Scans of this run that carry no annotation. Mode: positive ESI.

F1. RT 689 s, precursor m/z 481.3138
mz:226.870 int:285 / mz:228.888 int:158 / mz:238.989 int:253 / mz:239.863 int:91 / mz:282.925 int:177 / mz:355.039 int:999 / mz:356.075 int:374 / mz:396.928 int:93 / mz:409.710 int:57 / mz:434.499 int:65

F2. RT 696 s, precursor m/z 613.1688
mz:228.882 int:291 / mz:242.931 int:228 / mz:529.052 int:203 / mz:529.957 int:285 / mz:531.105 int:906 / mz:532.086 int:999 / mz:533.122 int:248 / mz:550.462 int:175 / mz:567.289 int:178 / mz:597.106 int:419

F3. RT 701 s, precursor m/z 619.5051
mz:403.964 int:60 / mz:404.948 int:60 / mz:405.949 int:374 / mz:407.011 int:122 / mz:484.932 int:142 / mz:499.103 int:79 / mz:539.024 int:79 / mz:600.087 int:56 / mz:601.195 int:999 / mz:602.188 int:384

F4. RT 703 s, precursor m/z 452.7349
mz:172.136 int:70 / mz:184.168 int:50 / mz:310.256 int:106 / mz:312.239 int:999 / mz:313.186 int:233 / mz:314.299 int:27

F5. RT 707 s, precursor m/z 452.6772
mz:172.136 int:54 / mz:184.068 int:86 / mz:310.207 int:120 / mz:311.309 int:26 / mz:312.203 int:999 / mz:313.185 int:163

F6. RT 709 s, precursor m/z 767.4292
mz:366.135 int:443 / mz:368.043 int:658 / mz:368.958 int:279 / mz:409.909 int:668 / mz:734.185 int:533 / mz:748.123 int:469 / mz:748.408 int:767 / mz:749.234 int:999 / mz:750.371 int:636 / mz:765.458 int:289

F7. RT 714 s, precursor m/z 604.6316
mz:522.026 int:793 / mz:523.021 int:372 / mz:523.969 int:373 / mz:543.252 int:324 / mz:544.138 int:228 / mz:544.505 int:213 / mz:546.883 int:225 / mz:547.726 int:235 / mz:602.558 int:999 / mz:603.076 int:952

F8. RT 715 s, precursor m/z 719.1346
mz:350.042 int:294 / mz:352.038 int:999 / mz:366.039 int:656 / mz:369.103 int:234 / mz:388.972 int:164 / mz:637.048 int:281 / mz:675.104 int:172 / mz:699.284 int:327 / mz:700.358 int:385 / mz:702.088 int:150

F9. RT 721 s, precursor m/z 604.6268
mz:522.092 int:792 / mz:523.052 int:399 / mz:524.034 int:355 / mz:543.008 int:279 / mz:545.012 int:164 / mz:545.346 int:192 / mz:547.234 int:161 / mz:548.612 int:167 / mz:602.655 int:999 / mz:602.960 int:855

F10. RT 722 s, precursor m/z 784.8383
mz:387.948 int:999 / mz:420.023 int:654 / mz:420.968 int:151 / mz:613.329 int:131 / mz:671.334 int:170 / mz:702.248 int:191 / mz:753.325 int:496 / mz:754.127 int:185 / mz:754.357 int:147 / mz:767.384 int:158

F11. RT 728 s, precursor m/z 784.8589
mz:387.964 int:781 / mz:388.111 int:381 / mz:419.944 int:945 / mz:527.053 int:367 / mz:702.237 int:354 / mz:753.292 int:999 / mz:754.221 int:774 / mz:766.299 int:353 / mz:770.853 int:424 / mz:782.928 int:624

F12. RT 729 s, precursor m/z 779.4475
mz:401.164 int:999 / mz:541.067 int:548 / mz:637.377 int:623 / mz:638.378 int:561 / mz:659.433 int:646 / mz:732.522 int:559 / mz:734.379 int:615 / mz:738.371 int:755 / mz:760.275 int:544 / mz:761.283 int:615

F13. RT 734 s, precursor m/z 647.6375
mz:206.991 int:462 / mz:249.943 int:707 / mz:351.101 int:592 / mz:441.158 int:813 / mz:522.114 int:963 / mz:527.233 int:789 / mz:564.965 int:699 / mz:591.256 int:463 / mz:628.371 int:999 / mz:629.328 int:639

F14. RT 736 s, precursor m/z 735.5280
mz:352.077 int:358 / mz:365.948 int:272 / mz:368.063 int:999 / mz:368.941 int:427 / mz:481.127 int:246 / mz:593.213 int:283 / mz:654.190 int:453 / mz:655.295 int:286 / mz:689.356 int:316 / mz:713.868 int:239

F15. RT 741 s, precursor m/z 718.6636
mz:331.978 int:192 / mz:332.951 int:56 / mz:368.045 int:89 / mz:389.016 int:83 / mz:389.992 int:999 / mz:390.994 int:256 / mz:405.960 int:223 / mz:406.967 int:56 / mz:630.285 int:37 / mz:700.444 int:73

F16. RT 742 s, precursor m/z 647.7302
mz:366.885 int:231 / mz:385.031 int:465 / mz:392.917 int:249 / mz:422.900 int:271 / mz:441.056 int:999 / mz:523.139 int:512 / mz:527.242 int:262 / mz:565.151 int:438 / mz:566.978 int:462 / mz:591.180 int:368

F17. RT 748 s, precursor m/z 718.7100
mz:331.925 int:128 / mz:352.058 int:110 / mz:368.046 int:253 / mz:389.996 int:827 / mz:391.021 int:283 / mz:405.998 int:278 / mz:462.970 int:113 / mz:699.153 int:105 / mz:701.304 int:999 / mz:702.271 int:340

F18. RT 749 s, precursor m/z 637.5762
mz:351.929 int:169 / mz:380.092 int:313 / mz:381.225 int:230 / mz:463.027 int:543 / mz:489.012 int:151 / mz:491.190 int:999 / mz:492.132 int:352 / mz:554.022 int:634 / mz:554.988 int:167 / mz:620.401 int:178

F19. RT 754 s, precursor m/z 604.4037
mz:423.862 int:153 / mz:506.052 int:187 / mz:522.114 int:731 / mz:523.067 int:213 / mz:524.004 int:302 / mz:542.719 int:160 / mz:543.621 int:299 / mz:545.306 int:158 / mz:545.917 int:167 / mz:602.646 int:999

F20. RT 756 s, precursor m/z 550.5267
mz:265.149 int:43 / mz:270.095 int:48 / mz:282.152 int:56 / mz:294.125 int:999 / mz:295.119 int:230 / mz:300.098 int:213 / mz:495.151 int:41 / mz:520.069 int:92 / mz:532.386 int:139 / mz:533.397 int:68

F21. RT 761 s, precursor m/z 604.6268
mz:506.019 int:204 / mz:521.118 int:189 / mz:522.032 int:652 / mz:523.057 int:424 / mz:524.085 int:409 / mz:544.753 int:206 / mz:546.266 int:241 / mz:581.954 int:230 / mz:602.055 int:214 / mz:602.779 int:999

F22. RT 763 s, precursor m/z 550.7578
mz:294.016 int:223 / mz:296.121 int:163 / mz:372.084 int:90 / mz:433.083 int:122 / mz:477.086 int:999 / mz:478.003 int:209 / mz:479.067 int:437 / mz:490.334 int:107 / mz:519.962 int:281 / mz:532.426 int:216

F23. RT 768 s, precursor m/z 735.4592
mz:227.986 int:106 / mz:349.954 int:144 / mz:350.888 int:115 / mz:365.959 int:215 / mz:368.058 int:999 / mz:368.973 int:263 / mz:577.383 int:73 / mz:717.361 int:219 / mz:718.147 int:95 / mz:733.500 int:77

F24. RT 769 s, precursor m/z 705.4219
mz:368.007 int:750 / mz:369.046 int:312 / mz:477.146 int:457 / mz:573.244 int:379 / mz:587.313 int:666 / mz:615.255 int:257 / mz:659.423 int:319 / mz:686.274 int:334 / mz:687.479 int:472 / mz:705.423 int:999

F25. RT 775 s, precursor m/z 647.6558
mz:290.899 int:159 / mz:329.016 int:147 / mz:346.960 int:229 / mz:347.989 int:128 / mz:385.043 int:214 / mz:441.075 int:999 / mz:442.046 int:306 / mz:565.083 int:125 / mz:591.248 int:374 / mz:592.246 int:272

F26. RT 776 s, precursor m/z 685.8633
mz:319.081 int:806 / mz:332.961 int:883 / mz:375.042 int:487 / mz:389.057 int:999 / mz:431.100 int:387 / mz:514.212 int:372 / mz:597.353 int:347 / mz:666.389 int:409 / mz:666.607 int:382 / mz:667.549 int:427

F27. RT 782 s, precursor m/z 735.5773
mz:227.948 int:46 / mz:279.965 int:31 / mz:350.020 int:192 / mz:351.040 int:45 / mz:366.029 int:46 / mz:367.055 int:46 / mz:368.055 int:999 / mz:369.043 int:223 / mz:716.397 int:27 / mz:733.491 int:26

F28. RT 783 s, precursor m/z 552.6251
mz:282.146 int:44 / mz:283.167 int:75 / mz:296.149 int:999 / mz:297.145 int:199 / mz:298.249 int:31 / mz:300.057 int:158 / mz:519.972 int:61 / mz:522.005 int:36 / mz:534.417 int:115 / mz:535.405 int:48

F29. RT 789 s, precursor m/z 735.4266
mz:227.995 int:87 / mz:350.002 int:280 / mz:350.984 int:52 / mz:365.968 int:168 / mz:367.008 int:146 / mz:368.007 int:999 / mz:368.978 int:202 / mz:383.991 int:71 / mz:717.405 int:59 / mz:733.554 int:55

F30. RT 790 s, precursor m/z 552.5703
mz:270.118 int:564 / mz:282.105 int:333 / mz:283.127 int:623 / mz:296.125 int:999 / mz:298.214 int:889 / mz:300.072 int:655 / mz:519.900 int:720 / mz:521.033 int:724 / mz:521.941 int:612 / mz:550.533 int:332

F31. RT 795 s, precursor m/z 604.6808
mz:505.992 int:154 / mz:522.025 int:585 / mz:523.179 int:949 / mz:524.036 int:485 / mz:542.706 int:144 / mz:543.361 int:155 / mz:544.348 int:213 / mz:546.635 int:158 / mz:602.100 int:201 / mz:602.888 int:999

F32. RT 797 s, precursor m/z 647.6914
mz:234.960 int:184 / mz:290.971 int:151 / mz:328.886 int:147 / mz:346.869 int:163 / mz:385.022 int:239 / mz:441.047 int:999 / mz:442.139 int:218 / mz:591.259 int:362 / mz:592.259 int:211 / mz:593.145 int:150

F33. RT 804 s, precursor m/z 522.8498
mz:270.212 int:805 / mz:271.184 int:200 / mz:282.973 int:106 / mz:296.225 int:69 / mz:298.180 int:999 / mz:299.105 int:118 / mz:377.105 int:65 / mz:503.283 int:86 / mz:503.897 int:71 / mz:506.031 int:71

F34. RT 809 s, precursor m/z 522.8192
mz:270.144 int:709 / mz:272.241 int:116 / mz:298.146 int:999 / mz:299.201 int:155 / mz:421.772 int:84 / mz:441.084 int:100 / mz:498.772 int:79 / mz:505.024 int:84 / mz:506.130 int:89 / mz:507.122 int:89

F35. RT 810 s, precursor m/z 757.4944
mz:387.977 int:366 / mz:388.933 int:283 / mz:389.978 int:999 / mz:391.032 int:162 / mz:405.976 int:475 / mz:576.334 int:117 / mz:617.414 int:65 / mz:631.303 int:139 / mz:725.304 int:74 / mz:740.897 int:69

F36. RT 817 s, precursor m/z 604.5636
mz:522.012 int:533 / mz:523.127 int:856 / mz:523.994 int:245 / mz:543.906 int:235 / mz:544.639 int:163 / mz:545.662 int:171 / mz:545.970 int:157 / mz:547.735 int:225 / mz:602.396 int:700 / mz:602.912 int:999

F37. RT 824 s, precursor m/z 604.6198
mz:522.062 int:497 / mz:523.061 int:295 / mz:524.103 int:318 / mz:542.139 int:183 / mz:542.517 int:213 / mz:543.214 int:192 / mz:545.784 int:223 / mz:546.976 int:222 / mz:602.177 int:259 / mz:602.890 int:999

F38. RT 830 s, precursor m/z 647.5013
mz:222.834 int:276 / mz:418.979 int:999 / mz:419.900 int:240 / mz:513.165 int:692 / mz:514.089 int:167 / mz:520.180 int:229 / mz:564.178 int:260 / mz:565.170 int:403 / mz:579.397 int:223 / mz:645.427 int:680

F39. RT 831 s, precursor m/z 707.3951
mz:255.017 int:316 / mz:422.928 int:259 / mz:587.240 int:407 / mz:607.167 int:275 / mz:625.904 int:488 / mz:626.280 int:369 / mz:627.229 int:999 / mz:655.772 int:296 / mz:663.460 int:864 / mz:705.432 int:947

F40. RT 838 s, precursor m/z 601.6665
mz:314.147 int:256 / mz:414.913 int:854 / mz:436.147 int:320 / mz:440.866 int:199 / mz:519.982 int:999 / mz:539.982 int:326 / mz:540.492 int:305 / mz:541.491 int:203 / mz:583.247 int:516 / mz:584.343 int:265

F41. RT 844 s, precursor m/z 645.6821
mz:360.053 int:321 / mz:391.116 int:439 / mz:555.210 int:317 / mz:563.336 int:351 / mz:565.224 int:560 / mz:582.184 int:308 / mz:587.300 int:547 / mz:591.335 int:999 / mz:601.382 int:311 / mz:601.810 int:391

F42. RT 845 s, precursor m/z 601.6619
mz:235.991 int:354 / mz:282.276 int:336 / mz:414.974 int:575 / mz:470.898 int:327 / mz:519.956 int:999 / mz:521.179 int:479 / mz:541.209 int:358 / mz:564.459 int:496 / mz:582.503 int:657 / mz:583.512 int:519

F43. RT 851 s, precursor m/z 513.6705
mz:300.805 int:130 / mz:328.053 int:266 / mz:358.958 int:127 / mz:433.147 int:219 / mz:446.083 int:234 / mz:478.115 int:254 / mz:494.741 int:825 / mz:495.213 int:260 / mz:497.272 int:999 / mz:511.427 int:167

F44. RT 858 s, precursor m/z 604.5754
mz:505.987 int:227 / mz:521.967 int:402 / mz:543.673 int:215 / mz:544.473 int:257 / mz:545.245 int:185 / mz:546.398 int:148 / mz:548.033 int:191 / mz:549.199 int:151 / mz:602.105 int:455 / mz:602.713 int:999

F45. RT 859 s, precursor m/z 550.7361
mz:270.022 int:241 / mz:283.272 int:200 / mz:298.226 int:999 / mz:342.972 int:344 / mz:393.053 int:276 / mz:467.210 int:209 / mz:491.168 int:196 / mz:519.943 int:277 / mz:532.301 int:325 / mz:535.317 int:208

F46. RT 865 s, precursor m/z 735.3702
mz:489.126 int:135 / mz:501.112 int:358 / mz:502.149 int:631 / mz:515.153 int:138 / mz:519.225 int:442 / mz:520.176 int:341 / mz:520.527 int:193 / mz:636.309 int:169 / mz:653.063 int:233 / mz:654.299 int:999

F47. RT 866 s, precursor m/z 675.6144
mz:419.017 int:999 / mz:541.139 int:351 / mz:547.147 int:282 / mz:549.232 int:397 / mz:555.206 int:391 / mz:555.406 int:456 / mz:571.310 int:279 / mz:595.398 int:270 / mz:645.522 int:283 / mz:657.607 int:320

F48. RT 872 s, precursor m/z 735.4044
mz:259.085 int:217 / mz:367.940 int:284 / mz:388.178 int:196 / mz:434.866 int:224 / mz:569.279 int:215 / mz:654.293 int:363 / mz:678.210 int:271 / mz:717.617 int:231 / mz:718.178 int:213 / mz:733.487 int:999

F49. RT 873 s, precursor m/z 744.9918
mz:607.293 int:148 / mz:608.281 int:71 / mz:663.398 int:999 / mz:664.332 int:481 / mz:665.327 int:110 / mz:666.335 int:27

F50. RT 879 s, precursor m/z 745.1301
mz:607.253 int:144 / mz:608.341 int:104 / mz:663.358 int:999 / mz:663.777 int:87 / mz:664.330 int:859 / mz:664.590 int:55 / mz:665.186 int:106 / mz:665.443 int:167 / mz:666.357 int:39 / mz:675.264 int:62

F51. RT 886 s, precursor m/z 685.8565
mz:362.788 int:167 / mz:407.209 int:167 / mz:513.147 int:323 / mz:515.459 int:233 / mz:516.022 int:152 / mz:528.244 int:240 / mz:586.241 int:297 / mz:598.178 int:254 / mz:666.315 int:300 / mz:667.335 int:999

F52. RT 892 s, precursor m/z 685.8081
mz:454.210 int:602 / mz:479.209 int:745 / mz:489.210 int:982 / mz:515.326 int:585 / mz:557.209 int:847 / mz:559.187 int:537 / mz:629.379 int:939 / mz:637.260 int:999 / mz:640.178 int:700 / mz:654.178 int:508

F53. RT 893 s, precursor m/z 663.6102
mz:495.018 int:124 / mz:496.192 int:106 / mz:497.239 int:260 / mz:549.053 int:96 / mz:551.193 int:979 / mz:552.205 int:410 / mz:553.199 int:100 / mz:580.928 int:127 / mz:607.297 int:999 / mz:608.323 int:400

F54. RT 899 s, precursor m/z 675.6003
mz:283.178 int:267 / mz:336.167 int:238 / mz:469.241 int:349 / mz:494.991 int:250 / mz:504.147 int:239 / mz:517.241 int:242 / mz:541.397 int:215 / mz:555.251 int:999 / mz:619.366 int:362 / mz:630.358 int:340

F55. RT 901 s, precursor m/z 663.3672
mz:437.116 int:352 / mz:481.015 int:329 / mz:495.176 int:302 / mz:495.948 int:361 / mz:551.180 int:394 / mz:552.178 int:473 / mz:579.650 int:234 / mz:607.275 int:999 / mz:608.028 int:246 / mz:661.244 int:264

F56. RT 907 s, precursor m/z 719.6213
mz:199.904 int:43 / mz:228.030 int:59 / mz:349.924 int:192 / mz:350.164 int:81 / mz:368.014 int:999 / mz:369.025 int:185 / mz:369.944 int:37 / mz:572.272 int:41 / mz:599.295 int:60 / mz:639.460 int:33

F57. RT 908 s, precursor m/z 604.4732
mz:523.100 int:651 / mz:543.986 int:403 / mz:544.384 int:399 / mz:546.277 int:450 / mz:549.311 int:351 / mz:581.707 int:460 / mz:601.616 int:341 / mz:601.948 int:667 / mz:602.714 int:999 / mz:602.936 int:849

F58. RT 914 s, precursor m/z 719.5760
mz:199.978 int:67 / mz:213.977 int:44 / mz:227.958 int:55 / mz:279.953 int:59 / mz:349.987 int:204 / mz:350.947 int:41 / mz:368.010 int:999 / mz:368.679 int:48 / mz:369.004 int:197 / mz:697.060 int:22

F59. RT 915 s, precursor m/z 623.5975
mz:302.991 int:493 / mz:367.092 int:999 / mz:369.084 int:473 / mz:395.230 int:460 / mz:397.210 int:666 / mz:467.116 int:455 / mz:519.394 int:804 / mz:579.178 int:728 / mz:595.709 int:525 / mz:604.460 int:740

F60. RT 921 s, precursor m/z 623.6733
mz:198.084 int:255 / mz:268.053 int:585 / mz:285.053 int:263 / mz:339.022 int:327 / mz:367.177 int:300 / mz:395.037 int:999 / mz:481.855 int:295 / mz:491.023 int:431 / mz:512.997 int:474 / mz:566.147 int:858

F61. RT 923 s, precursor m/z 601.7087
mz:254.991 int:597 / mz:335.053 int:473 / mz:348.932 int:342 / mz:414.962 int:999 / mz:432.053 int:369 / mz:519.967 int:520 / mz:520.937 int:419 / mz:555.147 int:916 / mz:583.118 int:853 / mz:584.033 int:759

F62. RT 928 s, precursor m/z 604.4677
mz:521.999 int:430 / mz:522.993 int:767 / mz:524.004 int:422 / mz:542.373 int:502 / mz:544.299 int:415 / mz:546.295 int:934 / mz:602.094 int:999 / mz:602.342 int:408 / mz:602.583 int:625 / mz:602.750 int:557

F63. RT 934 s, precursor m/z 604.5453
mz:521.938 int:334 / mz:523.083 int:377 / mz:544.546 int:583 / mz:545.495 int:348 / mz:547.890 int:360 / mz:551.390 int:342 / mz:551.804 int:356 / mz:602.302 int:338 / mz:602.620 int:999 / mz:602.966 int:685

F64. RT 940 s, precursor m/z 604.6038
mz:520.970 int:292 / mz:521.993 int:496 / mz:523.006 int:359 / mz:524.051 int:727 / mz:543.697 int:404 / mz:544.463 int:288 / mz:544.830 int:271 / mz:545.550 int:408 / mz:602.766 int:999 / mz:603.055 int:255

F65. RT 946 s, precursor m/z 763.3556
mz:429.147 int:28 / mz:664.367 int:79 / mz:681.192 int:185 / mz:681.577 int:43 / mz:681.990 int:63 / mz:682.331 int:999 / mz:682.942 int:29 / mz:683.314 int:177 / mz:683.897 int:29 / mz:704.553 int:28

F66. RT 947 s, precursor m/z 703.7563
mz:284.928 int:168 / mz:419.006 int:899 / mz:419.926 int:232 / mz:435.055 int:136 / mz:539.264 int:182 / mz:561.147 int:159 / mz:569.262 int:999 / mz:621.526 int:161 / mz:635.369 int:155 / mz:701.803 int:172

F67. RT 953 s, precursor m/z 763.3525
mz:512.242 int:346 / mz:604.647 int:226 / mz:658.334 int:255 / mz:663.384 int:311 / mz:679.960 int:171 / mz:681.212 int:147 / mz:681.620 int:166 / mz:682.336 int:999 / mz:683.238 int:342 / mz:684.149 int:172

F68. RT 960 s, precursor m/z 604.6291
mz:522.081 int:236 / mz:523.988 int:222 / mz:542.733 int:452 / mz:543.693 int:500 / mz:550.466 int:356 / mz:559.152 int:258 / mz:582.111 int:282 / mz:602.308 int:755 / mz:602.709 int:999 / mz:603.035 int:303

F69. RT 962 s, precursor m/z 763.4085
mz:281.708 int:490 / mz:467.524 int:804 / mz:584.920 int:999 / mz:593.990 int:587 / mz:609.241 int:321 / mz:621.428 int:464 / mz:643.584 int:787 / mz:683.378 int:308 / mz:693.428 int:832 / mz:719.428 int:320

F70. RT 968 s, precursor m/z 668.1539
mz:531.253 int:27 / mz:586.328 int:734 / mz:587.289 int:999 / mz:588.354 int:203 / mz:589.308 int:24 / mz:662.585 int:30

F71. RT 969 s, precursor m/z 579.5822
mz:222.866 int:415 / mz:304.990 int:712 / mz:370.930 int:318 / mz:389.928 int:999 / mz:436.022 int:614 / mz:462.178 int:938 / mz:497.084 int:431 / mz:506.153 int:510 / mz:520.336 int:599 / mz:523.053 int:543

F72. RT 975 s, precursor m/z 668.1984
mz:473.740 int:110 / mz:531.116 int:143 / mz:553.023 int:82 / mz:586.212 int:334 / mz:587.278 int:999 / mz:587.423 int:165 / mz:588.328 int:157 / mz:589.371 int:91 / mz:650.058 int:138 / mz:650.416 int:106

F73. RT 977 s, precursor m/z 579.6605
mz:286.022 int:450 / mz:311.928 int:411 / mz:350.085 int:748 / mz:407.053 int:452 / mz:468.990 int:843 / mz:470.991 int:687 / mz:488.897 int:632 / mz:524.928 int:472 / mz:533.866 int:775 / mz:562.210 int:999

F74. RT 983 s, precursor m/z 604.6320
mz:483.148 int:502 / mz:483.866 int:296 / mz:522.070 int:999 / mz:523.072 int:515 / mz:541.567 int:465 / mz:542.529 int:330 / mz:581.959 int:318 / mz:601.858 int:299 / mz:602.664 int:850 / mz:602.907 int:815

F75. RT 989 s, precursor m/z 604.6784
mz:483.254 int:543 / mz:522.044 int:947 / mz:541.055 int:352 / mz:545.422 int:446 / mz:545.899 int:298 / mz:549.035 int:459 / mz:549.374 int:419 / mz:602.386 int:999 / mz:602.649 int:939 / mz:602.979 int:584

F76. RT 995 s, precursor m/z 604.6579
mz:447.118 int:95 / mz:522.082 int:267 / mz:522.982 int:139 / mz:543.801 int:213 / mz:544.276 int:164 / mz:547.221 int:108 / mz:549.197 int:101 / mz:550.390 int:109 / mz:602.648 int:999 / mz:602.951 int:365

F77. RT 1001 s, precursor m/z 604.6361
mz:505.977 int:173 / mz:522.046 int:585 / mz:523.083 int:154 / mz:523.951 int:162 / mz:542.630 int:226 / mz:545.986 int:147 / mz:552.380 int:186 / mz:601.914 int:268 / mz:602.367 int:475 / mz:602.992 int:999

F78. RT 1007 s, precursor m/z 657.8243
mz:318.924 int:252 / mz:319.136 int:176 / mz:320.151 int:270 / mz:321.026 int:310 / mz:375.099 int:999 / mz:441.056 int:543 / mz:459.134 int:200 / mz:611.107 int:505 / mz:612.214 int:284 / mz:641.478 int:214

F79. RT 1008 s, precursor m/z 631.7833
mz:198.960 int:298 / mz:319.011 int:999 / mz:375.046 int:545 / mz:419.992 int:316 / mz:549.366 int:283 / mz:549.974 int:291 / mz:551.199 int:611 / mz:553.093 int:387 / mz:604.300 int:270 / mz:612.678 int:291

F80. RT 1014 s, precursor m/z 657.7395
mz:319.006 int:999 / mz:320.962 int:366 / mz:375.040 int:567 / mz:377.199 int:176 / mz:397.115 int:349 / mz:575.891 int:328 / mz:582.928 int:203 / mz:594.366 int:221 / mz:596.116 int:345 / mz:639.303 int:469

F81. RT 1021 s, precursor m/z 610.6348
mz:226.905 int:999 / mz:227.919 int:58 / mz:228.827 int:416 / mz:510.960 int:59 / mz:527.003 int:688 / mz:528.036 int:189 / mz:529.021 int:265 / mz:529.913 int:120 / mz:608.741 int:54 / mz:609.073 int:125

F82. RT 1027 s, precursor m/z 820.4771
mz:703.416 int:46 / mz:736.929 int:49 / mz:784.240 int:737 / mz:785.164 int:305 / mz:785.414 int:122 / mz:786.281 int:116 / mz:801.278 int:72 / mz:802.280 int:999 / mz:803.260 int:459 / mz:804.373 int:140

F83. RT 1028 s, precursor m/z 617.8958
mz:220.897 int:362 / mz:339.085 int:423 / mz:491.336 int:405 / mz:492.211 int:504 / mz:505.026 int:247 / mz:513.178 int:469 / mz:537.107 int:703 / mz:567.991 int:999 / mz:585.085 int:525 / mz:600.586 int:322

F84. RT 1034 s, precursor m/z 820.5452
mz:662.061 int:32 / mz:783.332 int:41 / mz:784.267 int:736 / mz:785.288 int:450 / mz:786.282 int:175 / mz:801.325 int:83 / mz:802.278 int:999 / mz:802.799 int:40 / mz:803.260 int:587 / mz:804.255 int:197

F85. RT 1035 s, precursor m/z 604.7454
mz:522.008 int:565 / mz:541.736 int:358 / mz:543.744 int:303 / mz:544.042 int:321 / mz:545.754 int:337 / mz:549.741 int:335 / mz:602.270 int:302 / mz:602.540 int:999 / mz:602.942 int:790 / mz:603.146 int:451

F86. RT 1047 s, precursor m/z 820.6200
mz:663.205 int:31 / mz:783.333 int:37 / mz:784.245 int:852 / mz:785.257 int:484 / mz:786.256 int:153 / mz:801.278 int:69 / mz:802.286 int:999 / mz:803.239 int:480 / mz:803.487 int:25 / mz:804.238 int:177

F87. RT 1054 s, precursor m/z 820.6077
mz:681.111 int:82 / mz:783.908 int:54 / mz:784.287 int:872 / mz:785.228 int:489 / mz:786.335 int:134 / mz:801.266 int:46 / mz:802.288 int:999 / mz:803.275 int:669 / mz:804.223 int:125 / mz:804.412 int:63

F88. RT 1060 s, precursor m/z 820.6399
mz:662.184 int:78 / mz:784.264 int:816 / mz:785.272 int:574 / mz:786.096 int:44 / mz:786.279 int:48 / mz:786.711 int:42 / mz:801.229 int:74 / mz:802.290 int:999 / mz:803.313 int:304 / mz:804.351 int:223

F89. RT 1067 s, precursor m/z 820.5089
mz:384.834 int:81 / mz:721.741 int:100 / mz:727.959 int:71 / mz:783.149 int:168 / mz:784.235 int:999 / mz:785.273 int:577 / mz:786.302 int:258 / mz:802.344 int:762 / mz:803.310 int:363 / mz:804.166 int:270

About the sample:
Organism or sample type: Fungi
MS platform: amaZon X
Study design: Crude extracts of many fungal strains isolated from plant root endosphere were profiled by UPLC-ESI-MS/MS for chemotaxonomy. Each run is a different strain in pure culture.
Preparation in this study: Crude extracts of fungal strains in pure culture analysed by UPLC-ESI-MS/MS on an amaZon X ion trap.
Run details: method: UPLC-ESI-MS/MS, amaZon X; setting: root endosphere isolate; material: crude extract of pure fungal culture
Dataset: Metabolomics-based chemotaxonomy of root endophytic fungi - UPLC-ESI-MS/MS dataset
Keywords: Endophytes, Fungi
Accession: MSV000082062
